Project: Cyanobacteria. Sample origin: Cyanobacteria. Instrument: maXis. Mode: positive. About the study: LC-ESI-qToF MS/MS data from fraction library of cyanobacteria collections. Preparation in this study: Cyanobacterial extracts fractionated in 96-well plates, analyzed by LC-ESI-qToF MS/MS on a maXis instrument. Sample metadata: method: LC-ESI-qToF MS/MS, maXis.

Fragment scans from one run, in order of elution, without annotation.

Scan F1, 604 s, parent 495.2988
large [above 30% of base peak]: m/z 495.2996
medium [5-30%]: m/z 125.0915	141.1255	187.1095	201.1723	226.9525	257.1063	320.7940	358.3569	397.2885	480.4312	492.3756	493.4230	493.5807

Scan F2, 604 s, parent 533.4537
large [above 30% of base peak]: m/z 533.4532
medium [5-30%]: m/z 142.9379	495.2990	530.3846	531.3810
small [below 5%]: m/z 147.1489	239.1672	341.0261	451.3690	490.4904	496.2783	496.3130	530.4729	531.3322

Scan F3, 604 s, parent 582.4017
large [above 30% of base peak]: m/z 582.4014
medium [5-30%]: m/z 272.1991	284.2892	566.4780	579.3481	579.4660
small [below 5%]: m/z 243.1852	306.2026	361.1692	370.2081	420.3033	563.4722	564.4568	573.2910

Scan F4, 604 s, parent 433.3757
large [above 30% of base peak]: m/z 433.3756
medium [5-30%]: m/z 109.1012	149.0223	158.9630	167.1070	168.0448	171.0014	199.1534	226.9526	252.8700	297.2044	375.2222	383.1943	385.3947

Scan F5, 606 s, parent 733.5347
large [above 30% of base peak]: m/z 731.5336	733.5445
medium [5-30%]: m/z 158.1001	358.3120	387.3414	388.3662	412.3828	420.1974	428.3893	432.3873	662.4749	729.5482	730.3839	731.3837

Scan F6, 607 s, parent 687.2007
large [above 30% of base peak]: m/z 685.2036	687.2029
medium [5-30%]: m/z 611.1642	613.1652
small [below 5%]: m/z 459.2168	527.1306	533.2513	534.2576	606.2816	612.1666	614.1703	615.1791	616.1795	684.4323

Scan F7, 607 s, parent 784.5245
large [above 30% of base peak]: m/z 185.0425	243.0840	301.0897	373.1088	385.1894	469.2814	480.3816	569.3286	780.4904	781.4916	782.4103	782.4707	784.5244
medium [5-30%]: m/z 438.3671

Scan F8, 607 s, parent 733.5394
large [above 30% of base peak]: m/z 733.5412
medium [5-30%]: m/z 151.1497	313.2712	346.3506	356.3106	430.3682	430.9256	431.3677	730.3881	730.4712	730.5262	731.3167	731.3840	731.5286

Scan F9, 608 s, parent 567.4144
large [above 30% of base peak]: m/z 567.4130
medium [5-30%]: m/z 105.0750	142.9391	226.9482	285.2394	430.9089	461.2250	481.1874	524.2900	541.2350	542.2311	547.4703	565.3666	565.5082

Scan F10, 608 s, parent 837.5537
large [above 30% of base peak]: m/z 497.3127	749.4403	837.5452
medium [5-30%]: m/z 335.2185	498.3200	750.4376	767.5291	769.4843	833.5170	833.5373	834.3324	834.5043	835.4634	835.5377

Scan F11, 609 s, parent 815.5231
large [above 30% of base peak]: m/z 815.5214
medium [5-30%]: m/z 314.2804	463.4019	474.4057	483.3608	497.3073	605.4711	653.3922	655.5471	812.4333	812.4456	813.3521	813.4739	813.5351

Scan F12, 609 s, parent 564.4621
large [above 30% of base peak]: m/z 167.1534	261.1239	285.2425	422.1225	430.9044	523.2755	524.2837	531.4335	561.3646	561.4415	561.4734	562.4177	562.4639	564.4580

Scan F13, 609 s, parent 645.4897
large [above 30% of base peak]: m/z 304.2991	344.3326	643.2499	643.4667	645.4856
medium [5-30%]: m/z 305.3079	338.2749	340.2978	345.3321	370.3446	375.3459	642.2573	642.3121	642.4317

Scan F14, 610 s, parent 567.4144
large [above 30% of base peak]: m/z 567.4170
medium [5-30%]: m/z 142.9357	226.9527	285.2394	313.2753	362.9257	523.2734	547.4687	548.4759	564.4073	564.6415	565.3958	565.5161
small [below 5%]: m/z 337.2762

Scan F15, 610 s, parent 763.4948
large [above 30% of base peak]: m/z 211.2026	313.2733	454.3763	457.3822	469.2820	470.2723	537.3010	760.3660	760.4363	761.4269	763.4919
medium [5-30%]: m/z 497.3112	759.4333	761.5302

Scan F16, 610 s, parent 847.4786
large [above 30% of base peak]: m/z 779.4954	780.4895	845.4474
medium [5-30%]: m/z 195.1869	333.2001	653.3774	801.4667	802.4794	844.1356	844.2339	844.4333	844.5213	845.5739	845.6315

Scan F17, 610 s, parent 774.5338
large [above 30% of base peak]: m/z 285.2428	333.2052	450.4073	469.2746	551.2795	771.4822	772.4236	774.5408
medium [5-30%]: m/z 125.0938	185.0382	535.2684	597.3583	770.3596	772.4854

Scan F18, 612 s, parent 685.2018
large [above 30% of base peak]: m/z 611.1636	613.1631	683.4302	685.1987
medium [5-30%]: m/z 344.3287	380.3272	386.3402	533.2565	606.2830	612.1696	614.1652	615.1732	682.4073	682.4819

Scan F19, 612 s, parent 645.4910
large [above 30% of base peak]: m/z 304.3018	344.3285	645.4901
medium [5-30%]: m/z 195.9199	265.2599	332.3260	346.3471	372.3571	374.3381	611.1638	642.4125	643.1933	643.2872	643.4736

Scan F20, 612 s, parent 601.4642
large [above 30% of base peak]: m/z 601.4666
medium [5-30%]: m/z 138.0943	142.9388	250.2564	313.2711	330.3190	332.3254	557.3293	565.1432	584.4639	598.3920	598.4481	599.4158	599.4640

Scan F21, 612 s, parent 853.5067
large [above 30% of base peak]: m/z 853.5036
medium [5-30%]: m/z 249.2342	273.2148	497.3058	498.3456	521.3166	538.2240	540.4100	689.3799	771.4777	850.5682	851.4061	851.4785	851.5474

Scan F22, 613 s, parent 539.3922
large [above 30% of base peak]: m/z 539.3931
small [below 5%]: m/z 284.2932	536.5818	537.5861

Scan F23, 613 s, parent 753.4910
large [above 30% of base peak]: m/z 753.4899
medium [5-30%]: m/z 709.4948
small [below 5%]: m/z 259.2002	313.2747	314.2755	418.3694	426.4093	589.4781	710.3537	749.4365	750.4790	751.3535	751.4368	751.4965

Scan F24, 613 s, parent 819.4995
large [above 30% of base peak]: m/z 819.4988
medium [5-30%]: m/z 335.2548	517.2793	518.2805	543.2904	544.2911	545.3017	815.5362	816.3852	816.5202	817.5012	817.6077
small [below 5%]: m/z 482.4014	495.2880

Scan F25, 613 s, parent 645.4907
large [above 30% of base peak]: m/z 304.2999	344.3298	645.4884
medium [5-30%]: m/z 340.3021	342.3199	343.3184	345.3347	372.3610	539.4388	642.3174	642.4141	642.4542	643.4503	643.5016

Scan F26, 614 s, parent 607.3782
large [above 30% of base peak]: m/z 539.3910	540.3915
medium [5-30%]: m/z 135.1122	286.2928	313.2684	332.3298	523.2794	524.2834	541.3994	561.3664	562.3719	587.4649	589.4871	604.4223

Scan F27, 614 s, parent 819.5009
large [above 30% of base peak]: m/z 819.5007
medium [5-30%]: m/z 482.4060	517.2765	518.2811	543.2903	816.5115	817.5074
small [below 5%]: m/z 249.2349	426.3268	519.2758	544.2866	816.4420	817.4528	817.5952

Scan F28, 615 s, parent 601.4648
large [above 30% of base peak]: m/z 601.4636
medium [5-30%]: m/z 142.9370	557.3270
small [below 5%]: m/z 219.1766	281.2140	313.2708	331.3234	349.2439	373.1895	559.3431	587.4646	598.8976	599.4047	599.4729

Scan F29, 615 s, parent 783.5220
large [above 30% of base peak]: m/z 425.1775	497.3138	653.3877	780.4282	780.4933	781.4370	781.4775	783.5230
medium [5-30%]: m/z 313.2752	474.3875	482.4008	587.4653	654.3971	779.4917

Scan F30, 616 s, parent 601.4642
large [above 30% of base peak]: m/z 601.4643
small [below 5%]: m/z 330.3221	331.3271	344.3370	440.4383	523.2777	557.3160	557.5091	558.3161	558.3531	586.4659	598.3905	599.4146	599.4693

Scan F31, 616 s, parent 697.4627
large [above 30% of base peak]: m/z 303.1572	697.4638
medium [5-30%]: m/z 275.1636	304.1583	348.3582	360.2227	360.3238	361.2338	389.3589	615.4194	678.5171	694.4101	695.3473	695.3987

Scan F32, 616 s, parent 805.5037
large [above 30% of base peak]: m/z 495.2918	500.4079	803.5840	805.5032
medium [5-30%]: m/z 450.4023	497.3016	551.2801	581.3365	680.4040	733.1883	802.4531	802.5828	803.4448	803.5100

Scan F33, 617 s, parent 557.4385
large [above 30% of base peak]: m/z 557.4387
medium [5-30%]: m/z 142.9390	555.3905
small [below 5%]: m/z 141.0499	156.1352	206.0466	229.1934	282.1035	318.3175	356.6937	413.7033	432.0819	555.3138	555.5043

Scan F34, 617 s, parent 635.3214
large [above 30% of base peak]: m/z 332.3331	561.2847	635.3224
medium [5-30%]: m/z 330.3154	362.9241	460.2258	461.2308	562.2847	563.2957	564.2994	607.2971	633.3544	633.4169	633.4666

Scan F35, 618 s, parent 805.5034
large [above 30% of base peak]: m/z 805.5023
medium [5-30%]: m/z 333.2007	413.2865	450.3930	495.2924	497.3094	500.4146	569.3347	640.4025	802.4062	802.4506	802.5096	803.2610	803.4551

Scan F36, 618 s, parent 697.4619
large [above 30% of base peak]: m/z 303.1565	697.4633
medium [5-30%]: m/z 348.3563	350.3696	386.3413	388.3558	654.4287	693.4074	694.1834	694.4122	694.5226	695.3157	695.5123	695.5879

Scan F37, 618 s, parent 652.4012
large [above 30% of base peak]: m/z 344.3301	345.3333	650.3970	652.4003
medium [5-30%]: m/z 142.9329	283.2534	305.3029	316.2963	346.3419	347.3570	380.3310	579.2859	649.4470	650.4492

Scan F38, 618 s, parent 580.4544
large [above 30% of base peak]: m/z 580.4570
medium [5-30%]: m/z 164.9217	273.1786	285.2358	301.0667	301.1772	304.2949	320.2383	399.1871	560.4030	578.4796
small [below 5%]: m/z 221.1955	334.2826	578.2606

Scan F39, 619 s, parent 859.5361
large [above 30% of base peak]: m/z 859.5378
medium [5-30%]: m/z 353.2627	586.3407	603.2991	604.2991	659.3536	790.5166	791.5143	840.4959	856.4619	856.6104	857.3300	857.4612	857.5329

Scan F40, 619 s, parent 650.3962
large [above 30% of base peak]: m/z 344.3304	648.3712	650.3954
medium [5-30%]: m/z 164.9197	240.9373	305.3072	340.2931	345.3296	346.3434	347.3482	578.2812	647.3477	647.4348	648.4838

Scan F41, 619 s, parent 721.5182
large [above 30% of base peak]: m/z 414.3710	721.5181
medium [5-30%]: m/z 226.9524	344.3372	374.3828	380.3344	386.3440	412.3615	416.3831	557.5301	718.4076	719.4056	719.4658	719.4828

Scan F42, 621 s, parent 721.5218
large [above 30% of base peak]: m/z 412.3611	414.3701	721.5225
medium [5-30%]: m/z 346.3436	372.3680	381.3346	416.3893	556.5314	685.4408	718.4120	718.4961	719.3732	719.4290	719.4772

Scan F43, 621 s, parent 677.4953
large [above 30% of base peak]: m/z 370.3470	539.3892	540.3924	677.4953
medium [5-30%]: m/z 119.0842	313.2726	338.2792	344.3322	371.3493	372.3619	374.3425	380.3303	673.4070	674.3629

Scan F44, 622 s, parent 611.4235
large [above 30% of base peak]: m/z 540.3959	611.4296
medium [5-30%]: m/z 344.3362	485.3345	539.3924	541.3990	542.4030	562.3819	593.4450	594.4547	608.3755	609.3916	609.4637	609.5839

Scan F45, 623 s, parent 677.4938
large [above 30% of base peak]: m/z 370.3443	677.4932
medium [5-30%]: m/z 338.2867	344.3311	371.3583	372.3644	374.3408	539.3882	540.3937	541.4040	560.2528	674.3415	675.3893	675.4498

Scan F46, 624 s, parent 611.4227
large [above 30% of base peak]: m/z 611.4224
medium [5-30%]: m/z 304.3024	346.3557	540.3931	541.3979	593.4513	608.9470	609.4667
small [below 5%]: m/z 179.1887	186.9926	272.0023	344.3322	567.2197	609.2950

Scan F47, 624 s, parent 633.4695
large [above 30% of base peak]: m/z 633.4708
medium [5-30%]: m/z 115.0552	135.0822	192.1110	282.2896	298.2624	327.7649	332.3315	360.2622	405.2262	425.1157	430.9233	631.2458	631.4698

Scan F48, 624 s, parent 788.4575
large [above 30% of base peak]: m/z 497.3074	719.4655	720.4725	786.4376	788.4481
medium [5-30%]: m/z 383.3036	442.3992	456.3658	496.3041	702.3909	721.4671	784.3597	784.4410	786.2691

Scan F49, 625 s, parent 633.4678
large [above 30% of base peak]: m/z 633.4674
medium [5-30%]: m/z 226.9507	230.0468	330.3114	331.3204	378.2432	427.2315	599.2980	608.4534	630.3359	630.4474	630.4974	631.4341	631.5052

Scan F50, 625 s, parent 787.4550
large [above 30% of base peak]: m/z 719.4705	720.4694
medium [5-30%]: m/z 440.3816	441.2441	442.4001	497.3147	783.4514	784.4293	784.6138	785.4329	785.4514	785.5053	785.5518	787.4601

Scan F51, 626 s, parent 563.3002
large [above 30% of base peak]: m/z 563.2976
medium [5-30%]: m/z 226.9486	433.2025	434.2299	435.2484	437.2655	447.2265	461.2332	529.3340	534.2635	535.2729	560.3862	561.2466	561.3963

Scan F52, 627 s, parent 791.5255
large [above 30% of base peak]: m/z 497.3066	519.2861	720.4705	789.5107	791.5262
medium [5-30%]: m/z 243.0835	313.2780	315.1903	498.3064	517.2738	537.3029	538.2879	719.4641	788.4662

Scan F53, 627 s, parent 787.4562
large [above 30% of base peak]: m/z 719.4688	720.4741
medium [5-30%]: m/z 195.1768	313.2766	386.3433	440.3888	441.2498	442.4046	497.3148	520.2975	721.4705	784.4214	785.4365	787.4600

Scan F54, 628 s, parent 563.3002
large [above 30% of base peak]: m/z 563.3030
medium [5-30%]: m/z 210.0675	433.1856	434.2403	435.2505	461.2326	524.3123	535.2681	536.3103	545.2279	548.2761	560.3735	561.4442	561.4813

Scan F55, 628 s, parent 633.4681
large [above 30% of base peak]: m/z 633.4686
medium [5-30%]: m/z 183.0968	330.3104	358.3512	461.2344	462.2448	561.2780	567.4288	631.4406
small [below 5%]: m/z 332.3311	357.3443	616.3041	631.2291	631.2740

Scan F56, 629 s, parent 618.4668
large [above 30% of base peak]: m/z 344.3278	346.3442	616.4354	618.4635
medium [5-30%]: m/z 142.9401	208.0691	345.3364	347.3510	392.2952	549.3625	559.4661	615.2517	615.4413	616.2596

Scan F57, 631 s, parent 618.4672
large [above 30% of base peak]: m/z 344.3319	346.3457	616.4384	618.4670
medium [5-30%]: m/z 106.0935	142.9379	320.2468	333.2153	345.3355	347.3495	436.1133	589.7872	615.4288	616.4988

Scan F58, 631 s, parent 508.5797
large [above 30% of base peak]: m/z 508.5801
medium [5-30%]: m/z 101.0224	142.9377	222.2418	343.1247	468.6525	505.3399	505.4211	506.3185
small [below 5%]: m/z 149.1379	201.8082	225.0246	371.1704	492.4590

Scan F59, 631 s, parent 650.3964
large [above 30% of base peak]: m/z 344.3320	346.3469	347.3487	648.3785	650.3991
medium [5-30%]: m/z 232.9146	345.3339	395.2051	537.2553	580.4540	646.3710	647.3715	647.4432	648.5393

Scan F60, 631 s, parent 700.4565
large [above 30% of base peak]: m/z 348.3618	698.4581	700.4580
medium [5-30%]: m/z 349.3642	358.3507	360.3190	396.3619	400.3575	430.9084	535.4398	536.4369	655.4452	657.4223	696.4039

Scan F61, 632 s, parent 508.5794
large [above 30% of base peak]: m/z 508.5815
small [below 5%]: m/z 97.1024	196.0590	209.0535	269.3046	306.8947	318.8086	398.1544	411.6823	431.3639	452.2162	452.2492	456.7727	506.3563

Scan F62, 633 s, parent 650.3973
large [above 30% of base peak]: m/z 344.3304	346.3470	650.3973
medium [5-30%]: m/z 105.0696	345.3352	347.3578	349.3567	432.0876	468.0739	614.4337	647.3640	647.4681	648.3698	648.4395

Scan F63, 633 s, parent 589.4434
large [above 30% of base peak]: m/z 589.4397
medium [5-30%]: m/z 115.0425	164.9225	191.1112	199.0948	313.2634	330.3249	461.2798	463.3117	511.2813	525.2787	586.3558	587.3807	587.4141

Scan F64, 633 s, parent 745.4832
large [above 30% of base peak]: m/z 438.3708	440.3849	442.4020	495.2969	745.4815
medium [5-30%]: m/z 412.3624	443.4039	444.4056	742.3943	742.4501	742.5452	743.3531	743.4681	743.5189

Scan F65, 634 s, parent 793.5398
large [above 30% of base peak]: m/z 791.5288	793.5431
medium [5-30%]: m/z 313.2733	484.4168	497.3117	498.3090	537.2993	538.3035	704.4080	721.4774	790.3483	790.3961	790.4694	791.3900

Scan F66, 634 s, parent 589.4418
large [above 30% of base peak]: m/z 589.4410
medium [5-30%]: m/z 149.0237	189.1681	212.0772	276.1541	335.2676	337.1601	388.8451	552.4227	565.3235	573.4756	586.8618	587.3537	587.4590

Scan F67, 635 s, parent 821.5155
large [above 30% of base peak]: m/z 821.5173
medium [5-30%]: m/z 289.1404	517.2740	518.2831	519.2888	545.3011	817.4940	817.5443	818.3987	818.5072	818.5611	819.3548	819.4649	819.5529

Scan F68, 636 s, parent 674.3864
large [above 30% of base peak]: m/z 370.3463	371.3498	372.3633	672.3795	674.3859
medium [5-30%]: m/z 330.3188	332.3334	344.3362	368.3360	369.3220	373.3654	670.4720	671.4484	672.4615

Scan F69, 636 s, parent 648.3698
large [above 30% of base peak]: m/z 344.3317	346.3457	646.3670	648.3711
medium [5-30%]: m/z 318.1158	345.3366	347.3509	348.3512	370.3414	372.3613	645.3543	645.4601	646.4794	646.5265

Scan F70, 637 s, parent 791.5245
large [above 30% of base peak]: m/z 791.5260
medium [5-30%]: m/z 442.4009	464.4277	497.3089	498.3158	537.2906	720.4688	721.4618	787.4370	788.3775	788.4557	788.5237	789.4615	789.5363

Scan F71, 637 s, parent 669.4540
large [above 30% of base peak]: m/z 283.2625	360.3634	370.3465	372.3604	666.4919	669.4547
medium [5-30%]: m/z 358.3442	371.3484	373.3637	398.3847	400.3885	413.2143	666.4175	667.4989

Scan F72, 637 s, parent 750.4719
large [above 30% of base peak]: m/z 400.3926	426.4076	440.3867	442.4041	747.4606	748.4669	750.4687
medium [5-30%]: m/z 261.1787	412.3601	413.3637	414.3714	424.3948	425.4114	748.3862

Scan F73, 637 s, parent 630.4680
large [above 30% of base peak]: m/z 627.5168	630.4677
medium [5-30%]: m/z 290.2229	358.3477	360.3646	361.3622	362.9268	370.3456	400.3852	628.2993	628.3592	628.4125	628.4858	628.5246

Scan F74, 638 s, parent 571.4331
large [above 30% of base peak]: m/z 569.3185	571.4352
medium [5-30%]: m/z 104.0595	121.0119	137.1372	293.2108	330.3154	435.3535	479.3636	566.9903	568.4058	568.4800	569.4226	569.7946

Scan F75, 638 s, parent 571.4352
large [above 30% of base peak]: m/z 569.3115	571.4349
medium [5-30%]: m/z 121.0994	177.1300	226.9543	360.1756	394.1415	428.2279	476.2574	497.8707	533.3366	568.5279	569.2612	569.4200

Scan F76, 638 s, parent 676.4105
large [above 30% of base peak]: m/z 370.3460	372.3618	373.3638	674.3795	676.4141
medium [5-30%]: m/z 154.0754	191.0450	331.3238	371.3506	374.3714	596.2864	672.3785	673.3779	673.4654

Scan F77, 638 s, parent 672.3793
large [above 30% of base peak]: m/z 370.3467	372.3619	670.3689	672.3787
medium [5-30%]: m/z 180.0878	366.3146	371.3490	373.3674	398.3768	412.3568	669.4564	669.6318	669.9742	670.4600

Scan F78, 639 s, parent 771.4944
large [above 30% of base peak]: m/z 589.4836	590.4780	768.4957	771.4967
medium [5-30%]: m/z 277.2186	313.2720	450.4113	465.3788	466.4016	469.4371	607.4836	768.5137	769.4285	769.4614

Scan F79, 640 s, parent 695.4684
large [above 30% of base peak]: m/z 695.4686
medium [5-30%]: m/z 348.3600	388.3574	441.2457	692.4116	693.4127	693.5095
small [below 5%]: m/z 346.3468	372.3632	386.3400	396.3646	495.2923	691.5043	692.5012

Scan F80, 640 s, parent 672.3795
large [above 30% of base peak]: m/z 370.3456	372.3620	672.3809
medium [5-30%]: m/z 257.2049	371.3524	373.3655	398.3807	447.2787	668.6329	669.4629	669.6053	670.3668	670.4827	670.5261

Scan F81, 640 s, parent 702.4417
large [above 30% of base peak]: m/z 348.3610	349.3630	396.3611	398.3777	698.4588	699.3937	699.4604	700.4617	702.4358
medium [5-30%]: m/z 226.9511	397.3626	656.4359	657.4338	700.3597

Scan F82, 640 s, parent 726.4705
large [above 30% of base peak]: m/z 374.3784	386.3388	388.3589	416.3839	722.4165	722.4578	723.4457	724.4695	726.4661
medium [5-30%]: m/z 415.3784	422.3802	682.4463	684.4528	724.3578

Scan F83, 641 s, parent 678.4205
large [above 30% of base peak]: m/z 370.3456	372.3618	676.4151	678.4188
medium [5-30%]: m/z 121.1542	135.1147	344.3311	345.3297	368.3357	371.3464	373.3657	374.3775	675.3862	675.4457

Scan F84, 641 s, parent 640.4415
large [above 30% of base peak]: m/z 372.3625	640.4433
medium [5-30%]: m/z 344.3320	370.3466	371.3495	373.3726	382.3576	571.4506	637.3713	637.4930	637.5608	637.9674	638.4140	638.4570

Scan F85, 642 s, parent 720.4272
large [above 30% of base peak]: m/z 374.3793	412.3558	414.3737	718.4193	720.4326
medium [5-30%]: m/z 344.3296	375.3819	380.3286	416.3899	674.4097	716.4012	717.4041	717.5364	718.5300

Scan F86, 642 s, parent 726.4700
large [above 30% of base peak]: m/z 374.3800	724.4633	726.4717
medium [5-30%]: m/z 375.3813	381.3362	386.3367	388.3586	414.3750	416.3925	422.3732	424.2504	722.4160	722.4451	723.4999

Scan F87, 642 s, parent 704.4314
large [above 30% of base peak]: m/z 396.3622	398.3773	399.3807	400.3900	701.4569	702.4460	704.4323
medium [5-30%]: m/z 348.3627	370.3481	397.3631	432.3825	700.4073	700.4511	701.5220

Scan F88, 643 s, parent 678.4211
large [above 30% of base peak]: m/z 370.3462	372.3621	373.3670	676.4073	678.4209
medium [5-30%]: m/z 344.3297	346.3434	368.3192	371.3493	374.3631	374.3753	674.3870	675.3915	676.5595

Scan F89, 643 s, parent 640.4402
large [above 30% of base peak]: m/z 640.4439
medium [5-30%]: m/z 335.2603	359.2504	370.3448	371.3475	372.3629	373.3640	570.4296	637.4832	637.9661	638.3530	638.4005	638.4843
small [below 5%]: m/z 443.2415

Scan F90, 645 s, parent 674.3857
large [above 30% of base peak]: m/z 370.3476	371.3498	372.3614	672.3776	674.3834
medium [5-30%]: m/z 332.3301	373.3683	398.3733	399.3755	636.4199	640.4437	671.5065	672.2565	672.4980

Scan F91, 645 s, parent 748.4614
large [above 30% of base peak]: m/z 440.3851	442.4028	746.4353	748.4613
medium [5-30%]: m/z 372.3629	400.3901	414.3618	426.4110	441.3927	443.4110	744.4219	745.4622	746.3492	746.8478
